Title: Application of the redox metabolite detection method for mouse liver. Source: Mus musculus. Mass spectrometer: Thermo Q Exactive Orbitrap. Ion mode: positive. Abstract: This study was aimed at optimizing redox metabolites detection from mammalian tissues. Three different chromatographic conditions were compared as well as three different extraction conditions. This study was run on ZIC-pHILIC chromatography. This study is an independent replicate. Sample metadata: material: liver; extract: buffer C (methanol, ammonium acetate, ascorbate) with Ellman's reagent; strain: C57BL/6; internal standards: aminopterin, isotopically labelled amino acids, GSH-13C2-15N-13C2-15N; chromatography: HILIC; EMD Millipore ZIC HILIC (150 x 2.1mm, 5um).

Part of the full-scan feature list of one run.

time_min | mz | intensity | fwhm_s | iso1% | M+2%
11.64 | 265.112 | 1.7e5 | 37 | - | -
11.82 | 613.159 | 1.4e6 | 15 | 25 | 10
11.82 | 635.142 | 3.5e5 | 13 | 25 | -
11.82 | 307.083 | 3.2e5 | 15 | 25 | -
11.93 | 74.097 | 3.5e6 | 13 | - | -
11.93 | 130.159 | 4.7e5 | 13 | - | -
11.97 | 203.150 | 2.3e5 | 24 | - | -
11.97 | 139.018 | 1.8e5 | 20 | - | -
12.04 | 74.097 | 3.2e6 | 20 | - | -
12.15 | 234.077 | 1.8e5 | 39 | - | -
12.19 | 243.965 | 6.7e5 | 24 | 8 | -
12.19 | 320.001 | 2.3e5 | 26 | 13 | -
12.19 | 464.941 | 1.9e5 | 20 | - | -
12.30 | 123.055 | 3.0e5 | 493 | 7 | -
12.33 | 130.159 | 4.6e5 | 33 | - | -
12.41 | 74.096 | 3.1e6 | 26 | - | -
12.44 | 128.954 | 5.7e5 | 15 | - | -
12.52 | 298.187 | 2.7e5 | 22 | - | -
12.52 | 139.018 | 2.1e5 | 44 | - | -
12.59 | 128.954 | 7.5e5 | 13 | - | -
12.66 | 414.006 | 3.4e5 | 9 | - | -
12.77 | 189.160 | 4.4e5 | 20 | 10 | -
12.81 | 130.159 | 3.7e5 | 20 | - | -
12.88 | 115.087 | 1.7e5 | 24 | - | -
12.92 | 74.097 | 3.1e6 | 11 | - | -
12.92 | 116.071 | 5.6e5 | 24 | - | -
12.92 | 133.097 | 5.0e5 | 22 | - | -
12.95 | 139.018 | 1.9e5 | 31 | - | -
12.99 | 130.159 | 3.8e5 | 20 | - | -
13.03 | 128.954 | 7.6e5 | 11 | - | -
13.17 | 74.097 | 2.9e6 | 18 | - | -
13.17 | 97.991 | 1.8e5 | 596 | - | -
13.39 | 128.954 | 7.7e5 | 18 | - | -
13.39 | 130.159 | 3.6e5 | 28 | - | -
13.39 | 139.018 | 1.8e5 | 9 | - | -
13.46 | 161.129 | 1.9e5 | 22 | - | -
13.50 | 74.097 | 2.4e6 | 9 | - | -
13.61 | 139.018 | 1.8e5 | 11 | - | -
13.76 | 114.091 | 5.4e5 | 74 | - | -
13.79 | 74.097 | 3.0e6 | 15 | - | -
13.98 | 130.086 | 6.4e5 | 8 | - | -
14.11 | 147.113 | 1.7e6 | 22 | 6 | -
14.14 | 130.086 | 9.3e5 | 18 | 6 | -
14.24 | 139.123 | 1.6e6 | 6 | - | -
14.24 | 144.982 | 1.5e6 | 6 | - | -
14.24 | 102.128 | 1.3e6 | 6 | - | -
14.24 | 414.006 | 1.3e6 | 7 | 18 | -
14.24 | 75.100 | 1.0e6 | 6 | - | -
14.24 | 114.091 | 8.2e5 | 30 | - | -
14.24 | 146.980 | 7.2e5 | 6 | - | -
14.24 | 111.092 | 6.9e5 | 6 | - | -
14.24 | 135.102 | 6.7e5 | 54 | - | -
14.24 | 113.107 | 4.3e5 | 6 | - | -
14.24 | 130.159 | 4.0e5 | 77 | - | -
14.24 | 184.181 | 3.1e5 | 6 | - | -
14.24 | 157.134 | 3.0e5 | 6 | - | -
14.24 | 221.111 | 2.8e5 | 9 | - | -
14.24 | 399.250 | 2.2e5 | 8 | - | -
14.29 | 74.097 | 5.2e6 | 14 | - | -
14.29 | 246.181 | 1.1e6 | 26 | 12 | -
14.36 | 128.954 | 7.2e5 | 8 | - | -
14.46 | 74.097 | 3.9e6 | 6 | - | -
14.46 | 128.954 | 7.9e5 | 6 | - | -
14.51 | 137.071 | 2.5e5 | 36 | 12 | -
14.51 | 139.018 | 1.8e5 | 14 | - | -
14.72 | 175.119 | 1.0e6 | 26 | 6 | -
14.74 | 139.018 | 1.8e5 | 18 | - | -
14.77 | 114.091 | 5.5e5 | 207 | - | -
14.79 | 185.127 | 1.7e6 | 26 | - | -
14.99 | 414.006 | 7.2e5 | 6 | - | -
15.12 | 128.954 | 7.7e5 | 20 | - | -
15.12 | 135.102 | 5.5e5 | 12 | - | -
15.12 | 130.159 | 3.4e5 | 24 | - | -
15.14 | 139.018 | 1.7e5 | 18 | - | -
15.19 | 74.096 | 3.5e6 | 53 | - | -
15.22 | 414.006 | 2.0e5 | 6 | - | -
15.29 | 139.018 | 1.7e5 | 17 | - | -
15.32 | 135.102 | 5.5e5 | 6 | - | -
15.34 | 128.954 | 7.7e5 | 14 | - | -
15.44 | 128.954 | 7.5e5 | 15 | - | -
15.52 | 414.006 | 2.9e5 | 8 | - | -
15.67 | 128.954 | 6.5e5 | 8 | - | -
15.77 | 130.159 | 3.1e5 | 23 | - | -
15.87 | 130.159 | 3.1e5 | 17 | - | -
16.15 | 414.006 | 8.2e5 | 5 | - | -
16.20 | 74.097 | 3.5e6 | 11 | - | -
16.20 | 128.954 | 7.3e5 | 15 | - | -
16.20 | 139.018 | 1.9e5 | 24 | - | -
16.50 | 128.954 | 6.8e5 | 15 | - | -
16.68 | 128.954 | 6.0e5 | 9 | - | -
16.70 | 74.097 | 3.4e6 | 30 | - | -
16.90 | 74.096 | 2.8e6 | 8 | - | -
16.98 | 74.097 | 2.6e6 | 9 | - | -
16.98 | 118.086 | 4.7e5 | 6 | - | -
16.98 | 414.006 | 2.7e5 | 6 | - | -
16.98 | 342.139 | 1.8e5 | 6 | - | -
17.03 | 74.096 | 2.8e6 | 21 | - | -
17.10 | 74.097 | 2.6e6 | 8 | - | -
17.20 | 74.096 | 3.3e6 | 17 | - | -
17.38 | 128.954 | 5.9e5 | 8 | - | -
17.53 | 74.097 | 2.9e6 | 18 | - | -
17.58 | 128.954 | 6.2e5 | 20 | - | -
17.73 | 74.097 | 2.8e6 | 15 | - | -
17.78 | 414.006 | 7.6e5 | 6 | - | -
17.86 | 128.954 | 5.9e5 | 15 | - | -
17.91 | 139.123 | 2.3e5 | 180 | - | -
18.08 | 74.097 | 2.9e6 | 26 | - | -
18.18 | 128.954 | 6.9e5 | 23 | - | -
18.18 | 114.091 | 5.5e5 | 68 | - | -
18.41 | 74.097 | 2.6e6 | 8 | - | -
18.54 | 135.102 | 5.7e5 | 155 | - | -
18.69 | 128.954 | 1.0e6 | 32 | - | -
18.79 | 74.097 | 2.6e6 | 36 | - | -
18.81 | 128.954 | 1.1e6 | 8 | - | -
18.96 | 128.954 | 1.3e6 | 9 | - | -
19.04 | 74.097 | 2.3e6 | 17 | - | -
19.09 | 296.926 | 1.7e5 | 115 | - | -
19.12 | 202.922 | 2.5e5 | 110 | - | -
19.14 | 128.954 | 2.2e6 | 11 | - | -
19.22 | 114.091 | 5.4e5 | 17 | - | -
19.29 | 128.954 | 4.0e6 | 9 | - | -
19.44 | 74.096 | 2.3e6 | 9 | - | -
19.49 | 114.091 | 5.3e5 | 24 | - | -
19.52 | 128.954 | 5.9e6 | 14 | - | -
19.62 | 318.900 | 2.2e5 | 44 | - | -
19.64 | 74.096 | 2.3e6 | 17 | - | -
19.64 | 208.939 | 2.2e5 | 47 | - | -
19.67 | 340.882 | 7.9e5 | 44 | 5 | -
19.67 | 446.846 | 5.7e5 | 41 | - | -
19.67 | 658.774 | 2.5e5 | 35 | - | -
19.67 | 424.864 | 2.0e5 | 42 | - | -
19.69 | 168.946 | 7.2e5 | 48 | - | -
19.74 | 274.910 | 1.5e6 | 47 | - | -
19.74 | 552.811 | 4.1e5 | 39 | - | -
19.74 | 234.077 | 2.1e5 | 48 | - | -
19.77 | 128.954 | 6.5e6 | 18 | - | -
19.77 | 234.918 | 1.6e6 | 48 | - | -
19.77 | 486.839 | 3.7e5 | 41 | - | -
19.77 | 139.123 | 2.7e5 | 125 | - | -
19.77 | 314.902 | 1.8e5 | 44 | - | -
19.79 | 380.874 | 5.9e5 | 44 | 5 | -
19.82 | 402.882 | 1.9e5 | 42 | - | -
19.87 | 74.096 | 2.6e6 | 21 | - | -
20.00 | 144.927 | 7.1e5 | 8 | - | -
20.10 | 250.891 | 3.4e5 | 17 | - | -
20.10 | 290.884 | 2.7e5 | 17 | - | -
20.12 | 74.097 | 2.4e6 | 12 | - | -
20.12 | 184.920 | 2.0e5 | 17 | - | -
20.15 | 144.928 | 1.5e6 | 21 | 1 | 8
20.20 | 306.858 | 1.9e5 | 15 | - | -
20.22 | 266.865 | 2.5e5 | 24 | - | -
20.27 | 74.097 | 2.2e6 | 8 | - | -
20.27 | 200.894 | 1.8e5 | 45 | - | -
20.37 | 160.901 | 1.5e6 | 17 | - | -
20.37 | 282.839 | 2.8e5 | 42 | - | -
20.42 | 74.096 | 2.5e6 | 12 | - | -
20.45 | 176.875 | 1.2e6 | 14 | - | -
20.47 | 160.901 | 1.5e6 | 29 | - | -
20.55 | 94.930 | 3.0e5 | 35 | - | -
20.57 | 216.868 | 1.8e5 | 36 | - | -
20.60 | 74.097 | 2.3e6 | 11 | - | -
20.60 | 176.875 | 1.3e6 | 20 | - | -
20.62 | 135.102 | 5.6e5 | 20 | - | -
20.62 | 298.813 | 2.6e5 | 32 | - | -
20.62 | 162.900 | 2.3e5 | 45 | - | -
20.65 | 178.873 | 2.8e5 | 32 | - | -
20.75 | 74.096 | 2.4e6 | 11 | - | -
20.77 | 136.062 | 2.5e5 | 6 | - | -
20.90 | 128.954 | 3.4e5 | 14 | - | -
